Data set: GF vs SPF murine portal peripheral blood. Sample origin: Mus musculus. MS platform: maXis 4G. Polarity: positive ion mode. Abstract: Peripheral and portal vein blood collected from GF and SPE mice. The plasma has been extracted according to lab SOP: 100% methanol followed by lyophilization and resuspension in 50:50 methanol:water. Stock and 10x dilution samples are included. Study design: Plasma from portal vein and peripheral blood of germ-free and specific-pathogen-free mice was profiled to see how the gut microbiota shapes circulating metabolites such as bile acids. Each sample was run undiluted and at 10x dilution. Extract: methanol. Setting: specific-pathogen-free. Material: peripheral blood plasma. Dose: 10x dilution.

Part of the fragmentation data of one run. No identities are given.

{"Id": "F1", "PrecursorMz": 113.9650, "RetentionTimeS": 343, "ions": [[113.9646,100.0],[91.0020,40.1],[90.9492,35.4],[100.0068,17.6],[100.9441,16.3],[81.9959,11.3],[91.9993,11.0],[93.9306,8.9],[83.0643,8.7],[88.0250,8.5],[84.0154,8.1],[102.0110,7.9],[106.0281,7.9],[80.9330,6.8]]}

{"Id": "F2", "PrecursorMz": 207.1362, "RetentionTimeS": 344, "ions": [[207.1370,100.0],[131.0022,15.8],[143.9961,11.7],[84.9626,10.6],[125.9880,8.5],[166.9814,6.3],[149.0164,5.5],[181.0275,5.2],[182.9446,5.1],[112.9947,4.9],[159.0312,4.3],[161.0416,4.3],[167.0025,4.3],[137.9586,4.2]]}

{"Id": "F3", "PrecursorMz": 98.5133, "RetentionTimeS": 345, "ions": [[96.0116,100.0],[87.0046,68.7],[78.0002,56.4],[95.0359,19.8],[89.9982,14.1],[97.0094,13.8],[88.0203,5.0]]}

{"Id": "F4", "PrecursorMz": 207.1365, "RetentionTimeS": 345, "ions": [[207.1376,100.0],[131.0039,43.9],[143.9961,24.1],[84.9612,23.4],[184.9915,20.5],[174.0937,18.0],[114.9433,16.6],[166.9382,15.8],[174.9551,15.1],[167.0868,13.7],[159.0386,13.3],[193.9528,13.3],[149.0149,13.0],[109.0647,12.2]]}

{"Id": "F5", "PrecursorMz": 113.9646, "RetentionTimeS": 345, "ions": [[113.9649,100.0],[91.0032,64.7],[90.9473,27.9],[100.9412,22.8],[89.9552,13.8],[81.9972,12.1],[82.9962,11.7],[103.0095,9.7],[98.9876,7.4],[100.0105,7.4]]}

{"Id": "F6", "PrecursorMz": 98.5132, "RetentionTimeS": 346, "ions": [[87.0050,100.0],[96.0116,43.9],[77.9984,13.3]]}

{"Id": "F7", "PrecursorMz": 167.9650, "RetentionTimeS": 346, "ions": [[84.9608,100.0],[125.9858,33.1],[131.0011,29.6],[105.9671,13.4],[81.0714,11.8],[146.0661,11.8],[105.0139,11.6],[163.0070,10.9],[165.0704,9.5],[143.9959,9.3],[128.0522,9.0],[146.9830,9.0],[149.0120,8.8],[151.0081,8.8]]}

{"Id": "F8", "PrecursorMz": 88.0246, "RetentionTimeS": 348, "ions": [[78.9985,100.0]]}

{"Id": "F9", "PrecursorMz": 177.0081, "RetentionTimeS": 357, "ions": [[131.0017,100.0],[149.0163,97.8],[177.0098,55.6],[90.9025,31.4],[119.0498,31.4],[156.0558,22.9],[101.0627,19.3],[99.9058,18.8],[135.0078,16.6],[150.0146,16.6],[132.0044,16.1],[79.0598,15.2],[112.9899,15.2],[163.1160,14.4]]}

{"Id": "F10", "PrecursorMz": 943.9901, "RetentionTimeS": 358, "ions": [[943.9821,100.0],[272.0946,23.9],[599.6313,22.0],[554.5745,21.6],[434.0535,20.6],[394.9458,20.2],[425.9340,19.3],[149.0094,18.8],[261.1417,18.8],[245.9417,18.3],[555.3314,18.3],[89.0633,17.9],[470.8956,17.9],[662.4084,17.4]]}

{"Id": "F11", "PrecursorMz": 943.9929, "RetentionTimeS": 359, "ions": [[582.8154,100.0],[453.3649,87.5],[223.1437,71.9],[250.0193,68.7],[487.2910,68.7],[313.0163,65.6],[385.0463,60.9],[604.5622,60.9],[691.4716,60.9],[593.6235,57.8],[373.0799,56.2],[424.7239,56.2],[655.9379,56.2],[83.0246,53.1]]}

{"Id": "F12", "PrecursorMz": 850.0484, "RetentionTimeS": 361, "ions": [[807.9981,100.0],[809.0012,20.7],[850.0373,14.2],[245.9386,11.6],[675.9789,10.7],[595.8773,7.4],[468.8179,7.1],[318.9521,6.4],[391.9407,6.4],[755.4526,6.2],[227.9291,5.9],[666.6984,5.9],[247.9290,5.7],[340.9252,5.6]]}

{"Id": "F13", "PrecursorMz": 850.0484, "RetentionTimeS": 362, "ions": [[808.0010,100.0],[850.0416,22.0],[808.9927,11.3],[247.9337,8.9],[675.9899,7.2],[344.9427,5.9],[248.9234,5.8],[243.9353,5.3],[592.0300,5.0],[133.0895,4.7],[227.9272,4.7],[537.4231,4.4],[602.8542,4.4],[258.9658,4.3]]}

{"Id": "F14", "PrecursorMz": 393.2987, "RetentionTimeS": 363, "ions": [[393.2960,100.0],[223.0498,13.8],[197.0488,10.4],[356.0684,10.2],[322.2000,9.9],[175.0755,9.7],[230.9339,9.3],[364.9019,9.3],[252.0059,9.1],[279.8236,8.6],[369.1737,8.6],[381.0670,8.6],[228.9659,8.4],[164.9134,8.2]]}

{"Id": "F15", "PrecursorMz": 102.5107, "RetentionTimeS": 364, "ions": [[88.0253,100.0],[79.0190,53.2],[97.0302,30.1]]}

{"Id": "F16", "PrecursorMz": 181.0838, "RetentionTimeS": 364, "ions": [[181.0835,100.0],[159.9704,44.9],[157.9376,29.4],[141.9588,23.0],[139.9237,19.6],[148.9781,17.9],[177.9736,17.9],[131.9809,16.6],[140.9715,13.2],[139.1103,12.5],[163.9419,12.5],[107.9573,11.2],[158.0994,11.2],[113.9661,10.8]]}

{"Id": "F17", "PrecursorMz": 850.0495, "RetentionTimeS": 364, "ions": [[807.9996,100.0],[850.0484,29.8],[809.0010,26.2],[810.0119,8.6],[480.7800,6.5],[271.0880,6.4],[360.9333,6.0],[395.0228,6.0],[431.9633,6.0],[476.8092,5.9],[327.0862,5.8],[310.8896,5.6],[319.9337,5.6],[405.0158,5.5]]}

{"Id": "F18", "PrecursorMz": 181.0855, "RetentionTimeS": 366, "ions": [[141.9590,100.0],[159.9706,61.8],[181.0854,57.9],[113.9693,28.1],[139.9226,25.9],[97.9711,22.0],[157.9340,19.4],[153.9478,16.5],[125.0970,16.2],[132.9626,16.2],[131.9793,12.9],[123.0809,12.6],[112.9908,12.3],[162.9943,12.0]]}

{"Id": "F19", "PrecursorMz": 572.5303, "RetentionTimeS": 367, "ions": [[526.5046,100.0],[527.0215,25.7],[570.3037,18.7],[200.1201,14.6],[424.9377,13.0],[183.9490,12.5],[390.8110,12.5],[537.5165,12.5],[433.9358,12.2],[468.8530,12.0],[345.4076,11.4],[360.8412,11.4],[505.0379,10.9],[216.9689,10.4]]}

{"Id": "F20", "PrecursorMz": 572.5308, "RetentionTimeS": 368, "ions": [[526.5103,100.0],[152.9781,25.0],[131.0042,20.5],[510.9756,20.5],[527.0201,18.8],[385.1874,18.2],[449.9139,15.8],[476.8813,15.1],[379.0508,14.7],[97.9945,14.0],[271.0817,13.7],[358.9789,13.7],[207.0007,13.4],[473.7539,13.4]]}

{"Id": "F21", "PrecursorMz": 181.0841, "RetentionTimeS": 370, "ions": [[181.0824,100.0],[139.9258,48.4],[141.9605,47.5],[113.9652,32.0],[155.9774,27.5],[139.9696,23.4],[159.9705,21.7],[119.0903,20.1],[131.0010,20.1],[158.0022,20.1],[163.0821,20.1],[173.0149,18.8],[97.9690,18.4],[123.0772,18.4]]}

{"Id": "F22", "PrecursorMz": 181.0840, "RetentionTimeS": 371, "ions": [[123.0829,100.0],[113.9643,74.3],[141.9592,59.2],[159.9723,57.3],[157.9753,37.3],[97.9728,23.1],[140.9718,22.7],[125.9654,21.9],[139.9258,20.4],[110.9750,20.0],[160.9818,19.6],[139.9976,16.5],[141.9158,16.2],[141.9398,16.2]]}

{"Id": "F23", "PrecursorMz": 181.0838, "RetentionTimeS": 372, "ions": [[181.0878,100.0],[159.9698,75.5],[113.9637,54.9],[123.0463,32.3],[139.9240,30.7],[155.9767,30.4],[97.9696,27.1],[141.9593,25.5],[123.0800,18.0],[174.9816,16.0],[158.0339,15.4],[170.0631,14.7],[136.0168,14.4],[165.0258,14.1]]}

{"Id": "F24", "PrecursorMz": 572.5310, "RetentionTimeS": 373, "ions": [[526.5045,100.0],[164.9845,28.0],[526.9935,25.7],[527.5173,22.4],[345.1799,17.4],[122.9918,16.4],[229.9192,16.1],[309.1566,15.1],[330.9753,15.1],[496.3873,14.8],[492.9122,14.5],[442.0039,13.8],[531.0535,13.8],[536.8616,13.8]]}

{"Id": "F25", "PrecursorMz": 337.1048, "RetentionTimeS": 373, "ions": [[337.1064,100.0],[142.8498,16.8],[335.1810,13.8],[219.8655,13.5],[262.9092,12.5],[243.1289,12.2],[143.0017,11.9],[230.0584,11.9],[275.0915,11.6],[247.0491,11.3],[295.1980,11.3],[313.8027,11.3],[222.9363,11.0],[294.8474,10.7]]}

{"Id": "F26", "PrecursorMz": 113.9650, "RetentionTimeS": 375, "ions": [[113.9652,100.0],[91.0030,56.5],[100.0064,41.4],[90.9486,38.5],[97.0679,23.4],[101.0058,15.5],[96.9727,14.0],[92.0046,13.0],[83.0594,9.0],[105.9714,5.4]]}

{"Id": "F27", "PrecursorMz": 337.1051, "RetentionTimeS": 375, "ions": [[337.1059,100.0],[277.1472,28.3],[253.0188,14.1],[313.8133,13.1],[128.9877,12.2],[279.9183,11.2],[278.9048,10.8],[195.0076,10.3],[214.9988,9.8],[137.9924,9.6],[140.9990,9.6],[219.0349,9.6],[294.8971,9.4],[189.0473,9.1]]}

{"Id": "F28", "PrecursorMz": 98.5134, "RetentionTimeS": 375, "ions": [[87.0047,100.0],[96.0100,71.9],[88.0215,64.6],[79.0208,48.9],[78.0010,37.3],[97.0091,19.6],[92.9971,19.2],[86.0071,18.8],[88.9134,6.2]]}

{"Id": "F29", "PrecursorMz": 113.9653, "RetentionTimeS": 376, "ions": [[113.9638,100.0],[91.0021,31.8],[90.9481,25.3],[91.9998,14.3],[97.9443,10.1],[103.0099,8.9],[100.0082,8.5],[101.0051,7.6],[89.9521,7.2],[86.0735,6.4],[82.9947,6.0],[98.9785,6.0]]}

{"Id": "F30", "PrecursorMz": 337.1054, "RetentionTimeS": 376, "ions": [[337.1058,100.0],[327.0748,23.8],[321.0475,17.4],[219.9879,15.4],[246.1331,15.4],[297.1006,14.5],[287.0861,12.9],[253.8942,12.5],[279.0948,12.5],[144.9963,12.2],[226.9717,11.9],[82.9454,11.6],[204.0182,11.6],[215.0368,11.6]]}

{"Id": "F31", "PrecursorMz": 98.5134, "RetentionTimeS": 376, "ions": [[87.0050,100.0],[96.0096,65.9],[78.0021,11.4],[88.0050,10.6]]}

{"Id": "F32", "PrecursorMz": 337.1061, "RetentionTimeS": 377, "ions": [[337.1065,100.0],[247.0449,19.7],[209.9324,11.7],[241.0025,10.6],[232.8959,10.1],[283.0701,10.1],[155.0849,9.6],[276.0535,9.6],[299.0844,9.6],[99.0421,9.2],[267.0268,8.9],[334.1241,8.9],[149.0108,8.7],[335.2752,8.5]]}

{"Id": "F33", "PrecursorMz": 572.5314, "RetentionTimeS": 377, "ions": [[526.5036,100.0],[225.0420,25.0],[191.0531,23.6],[250.9200,23.1],[421.8099,22.6],[477.9304,21.7],[115.0738,19.8],[508.4421,19.3],[449.9531,18.9],[458.8788,18.4],[306.8367,17.5],[525.8636,17.5],[238.0677,17.0],[358.9230,17.0]]}

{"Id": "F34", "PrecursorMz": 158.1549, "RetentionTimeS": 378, "ions": [[158.1553,100.0],[102.0912,19.1],[112.0290,15.3],[132.0413,14.7],[109.0433,14.2],[131.9786,12.8],[113.0968,10.4],[116.9758,9.0],[127.9731,9.0],[135.9843,8.4],[88.9633,8.2],[121.0327,8.2],[123.9618,8.2],[106.9940,6.8]]}

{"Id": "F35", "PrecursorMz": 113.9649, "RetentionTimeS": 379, "ions": [[91.0026,100.0],[113.9665,46.1],[90.9494,42.5],[92.0013,19.1],[100.9441,18.5],[108.9600,16.0],[81.9982,13.7],[100.0045,13.1],[104.0077,13.1],[101.0071,11.7],[101.0364,10.5],[82.9964,9.7],[89.9983,7.4],[89.9578,6.0]]}

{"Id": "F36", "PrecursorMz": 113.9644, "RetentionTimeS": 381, "ions": [[91.0028,100.0],[113.9649,94.8],[92.0011,77.1],[100.0078,67.5],[90.9499,49.4],[104.0091,16.5],[101.0056,14.9],[107.9468,8.4],[82.0005,4.8]]}

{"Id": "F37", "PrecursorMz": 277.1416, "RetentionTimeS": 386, "ions": [[277.1447,100.0],[207.0434,21.5],[184.1111,19.9],[192.9864,17.1],[119.0185,16.7],[245.1350,16.7],[213.0040,16.3],[255.0505,16.3],[113.0610,12.4],[239.0471,12.4],[219.0185,12.0],[219.9951,12.0],[163.9050,10.8],[192.0484,10.8]]}

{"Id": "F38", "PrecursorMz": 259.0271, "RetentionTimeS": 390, "ions": [[223.0492,100.0],[131.0031,39.6],[166.9795,31.7],[149.0143,27.9],[184.9977,18.8],[89.0640,17.0],[124.9911,14.7],[97.0680,13.5],[195.0623,13.5],[186.9874,12.9],[112.9919,12.6],[193.1430,11.7],[206.0195,11.4],[231.0880,11.4]]}

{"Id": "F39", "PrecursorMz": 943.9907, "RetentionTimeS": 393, "ions": [[943.9844,100.0],[508.9133,20.5],[863.4997,19.4],[763.3361,18.6],[430.8533,18.2],[677.4009,17.9],[922.0367,16.7],[363.8522,16.3],[652.7117,16.3],[87.0530,16.0],[327.1151,16.0],[762.3076,16.0],[417.7329,15.2],[455.8409,15.2]]}

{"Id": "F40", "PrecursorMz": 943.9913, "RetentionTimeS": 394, "ions": [[943.9985,100.0],[747.3211,21.4],[477.4423,19.7],[541.0060,18.3],[255.0962,15.6],[447.7521,14.5],[709.8222,14.2],[119.0880,13.5],[103.0713,12.8],[291.0110,12.8],[851.8840,12.8],[222.9327,12.5],[348.8824,12.5],[625.9020,12.5]]}

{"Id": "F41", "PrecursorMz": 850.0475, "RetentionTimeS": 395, "ions": [[808.0018,100.0],[809.0013,19.0],[850.0451,16.7],[583.9767,8.1],[299.9258,7.6],[833.4248,7.4],[319.9311,7.2],[543.9675,6.5],[623.2130,6.5],[359.9501,6.2],[563.9662,6.0],[636.9811,5.9],[810.0246,5.8],[185.9461,5.7]]}

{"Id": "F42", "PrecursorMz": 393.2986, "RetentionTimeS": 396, "ions": [[393.3041,100.0],[314.0374,26.2],[355.8434,24.9],[228.9538,24.5],[186.9852,19.8],[340.0005,19.0],[287.0235,18.6],[329.9275,18.1],[235.0687,17.7],[301.2675,17.7],[304.8864,17.3],[379.3001,16.9],[139.0077,15.6],[149.0250,15.6]]}

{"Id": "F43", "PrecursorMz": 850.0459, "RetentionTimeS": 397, "ions": [[807.9976,100.0],[809.0018,20.0],[850.0554,17.7],[245.9372,8.1],[297.9323,6.6],[675.9778,6.6],[243.9403,6.3],[622.0180,6.0],[431.9471,5.6],[563.9553,5.0],[187.0323,4.8],[675.0107,4.7],[810.0154,4.7],[325.1391,4.4]]}

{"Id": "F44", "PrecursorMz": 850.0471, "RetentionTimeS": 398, "ions": [[808.0039,100.0],[850.0446,13.4],[809.0151,10.0],[319.9351,8.0],[675.9690,7.7],[471.9676,7.4],[228.9088,7.3],[320.9114,6.2],[406.8709,5.9],[248.9122,5.3],[573.0096,5.1],[225.1305,5.0],[233.0558,4.8],[237.1121,4.8]]}

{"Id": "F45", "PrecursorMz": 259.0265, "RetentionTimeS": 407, "ions": [[223.0576,100.0],[131.0027,72.4],[149.0116,31.8],[166.9789,31.8],[169.0185,26.7],[139.0329,20.7],[95.0860,19.8],[93.0732,18.4],[224.0699,17.5],[207.0787,17.1],[259.0270,16.1],[184.9891,15.7],[229.0929,15.7],[167.0019,14.7]]}

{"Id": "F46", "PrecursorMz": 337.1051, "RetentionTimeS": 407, "ions": [[337.1065,100.0],[295.1958,26.6],[175.0298,18.0],[190.0399,14.3],[172.9825,13.4],[315.0117,12.6],[335.1780,12.3],[139.0051,12.0],[252.9893,11.4],[240.0687,11.1],[187.1161,10.9],[254.8571,10.6],[333.1618,10.6],[255.0942,10.3]]}

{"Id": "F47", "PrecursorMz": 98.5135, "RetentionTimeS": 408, "ions": [[87.0062,100.0],[96.0104,36.1],[88.0255,22.4],[90.0097,13.1],[97.0080,11.3],[76.0001,9.8],[79.0198,8.2],[82.9989,7.5]]}

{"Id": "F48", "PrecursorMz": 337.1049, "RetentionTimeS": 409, "ions": [[337.1049,100.0],[131.0002,24.9],[164.9872,22.6],[312.8485,19.1],[167.0283,18.7],[263.9575,17.9],[315.9038,17.9],[254.1399,17.1],[186.9855,16.7],[123.0823,15.2],[150.0133,15.2],[265.0340,14.8],[275.1573,14.8],[335.3092,14.8]]}

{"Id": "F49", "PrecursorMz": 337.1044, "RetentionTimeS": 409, "ions": [[337.1041,100.0],[131.0005,22.3],[223.0490,19.2],[224.9731,15.5],[242.0028,14.9],[137.0561,14.2],[296.9952,14.2],[282.9861,13.3],[129.0554,13.0],[132.8866,13.0],[195.0645,13.0],[149.0931,11.5],[83.0228,11.1],[158.9839,11.1]]}

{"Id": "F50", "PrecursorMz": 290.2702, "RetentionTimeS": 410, "ions": [[290.2682,100.0],[211.1496,10.9],[262.9844,9.0],[229.0875,8.8],[217.0764,7.9],[253.0245,7.9],[253.2279,7.8],[263.0725,7.6],[182.8403,7.2],[124.0848,7.1],[119.0446,6.9],[122.0846,6.7],[111.1163,6.5],[133.1014,6.5]]}

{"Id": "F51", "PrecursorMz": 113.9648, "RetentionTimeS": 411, "ions": [[113.9644,100.0],[91.9997,34.8],[91.0020,31.2],[103.0118,25.3],[101.0051,14.6],[76.0103,12.9],[100.9897,12.9],[100.0089,12.6],[91.0232,10.7],[79.0207,10.4],[95.0204,10.1],[81.9982,9.8],[82.9815,9.8],[96.0548,8.4]]}

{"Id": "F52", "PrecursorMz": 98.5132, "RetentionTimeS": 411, "ions": [[87.0057,100.0],[96.0103,46.1],[78.0022,12.5],[86.0042,9.3],[97.0124,8.5],[95.0341,6.9]]}

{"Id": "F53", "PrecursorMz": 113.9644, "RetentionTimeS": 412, "ions": [[113.9649,100.0],[91.0022,75.3],[100.0082,68.4],[81.9980,39.2],[101.0094,24.0],[92.0029,15.6],[82.9937,14.2],[75.9486,10.8],[82.9290,7.6],[84.0157,5.6]]}

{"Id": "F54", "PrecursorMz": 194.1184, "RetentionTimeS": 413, "ions": [[194.1206,100.0],[107.9612,55.1],[135.0457,50.6],[171.9635,27.1],[185.0514,17.7],[109.9603,15.4],[170.9581,15.1],[83.0746,13.7],[169.9624,13.1],[171.0316,13.1],[134.9681,12.6],[111.9845,11.7],[176.1134,11.7],[171.0104,11.4]]}

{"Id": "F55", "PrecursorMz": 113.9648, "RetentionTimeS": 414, "ions": [[113.9638,100.0],[91.0028,58.9],[81.9976,16.0],[92.0009,15.6],[102.0182,11.9],[103.0098,11.9],[90.9490,11.8],[98.0109,8.1],[112.0187,8.1],[88.9954,7.9],[104.0006,7.7],[100.0100,6.4],[97.0654,5.4],[81.1142,4.0]]}

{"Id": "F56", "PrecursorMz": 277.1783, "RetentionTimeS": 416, "ions": [[277.1777,100.0],[192.8969,19.1],[253.9674,17.9],[165.0578,13.9],[149.0245,11.8],[232.0165,11.8],[162.8733,11.5],[213.9271,11.5],[250.0440,11.2],[128.0724,10.9],[259.1223,10.9],[194.8540,10.6],[205.0821,10.3],[84.9611,9.4]]}

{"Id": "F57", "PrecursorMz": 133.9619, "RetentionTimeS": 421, "ions": [[123.9655,100.0],[133.9587,29.0],[109.0430,15.2],[92.9509,12.6],[92.9004,11.5],[131.9768,10.8],[105.9514,8.6],[89.9400,4.5]]}

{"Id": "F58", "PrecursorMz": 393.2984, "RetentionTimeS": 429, "ions": [[393.2945,100.0],[87.0447,21.6],[303.9417,19.7],[349.0310,18.9],[196.0029,17.4],[283.0252,16.3],[209.0638,15.9],[251.1608,15.5],[391.1635,14.8],[339.8947,14.4],[177.0064,13.6],[339.7832,12.9],[370.0211,12.9],[328.8893,12.1]]}

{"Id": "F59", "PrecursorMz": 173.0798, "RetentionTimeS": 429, "ions": [[131.9311,100.0],[90.9043,49.0],[149.9395,43.9],[150.9412,29.3],[148.9778,27.8],[151.9366,23.2],[100.9923,22.7],[154.9525,21.7],[109.9598,20.7],[115.0723,20.7],[150.0215,20.2],[96.9883,19.2],[95.0912,18.7],[167.9561,18.7]]}

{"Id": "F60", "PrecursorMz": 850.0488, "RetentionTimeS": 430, "ions": [[807.9953,100.0],[850.0474,22.6],[437.1932,21.5],[675.9803,15.4],[543.9694,12.1],[563.9760,10.7],[655.9766,8.6],[340.9949,7.3],[809.0016,6.9],[810.0147,6.8],[496.7993,6.7],[172.0028,6.4],[652.8596,6.4],[228.9109,6.3]]}
